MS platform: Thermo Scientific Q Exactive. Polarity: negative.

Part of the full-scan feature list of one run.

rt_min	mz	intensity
2.89	186.103	4.7e5
2.89	141.017	4.2e5
2.89	122.033	2.6e5
2.89	224.165	1.0e5
2.90	129.092	2.3e5
2.90	210.931	1.4e5
2.91	373.045	1.7e6
2.91	149.009	1.4e6
2.91	301.005	2.5e5
2.91	150.009	1.3e5
2.92	165.040	1.1e7
2.92	225.062	6.7e6
2.92	166.040	1.1e6
2.92	166.044	5.1e5
2.92	84.009	1.7e5
2.92	221.104	1.3e5
2.92	250.981	1.0e5
2.93	226.061	7.1e5
2.93	194.905	1.2e5
2.94	208.934	3.8e5
2.94	137.986	1.6e5
2.94	454.051	1.6e5
2.95	491.358	5.1e5
2.95	144.045	2.7e5
2.95	242.038	1.5e5
2.95	405.285	1.2e5
2.96	241.039	9.1e5
2.96	301.060	1.4e5
2.97	121.029	3.3e6
2.97	225.007	2.9e5
2.97	135.045	1.7e5
2.98	151.040	2.3e5
2.98	165.019	1.5e5
2.99	115.920	2.6e5
2.99	439.283	1.2e5
2.99	466.301	1.1e5
3.00	463.327	1.0e6
3.01	171.102	9.9e4
3.02	299.026	8.3e5
3.02	300.026	1.8e5
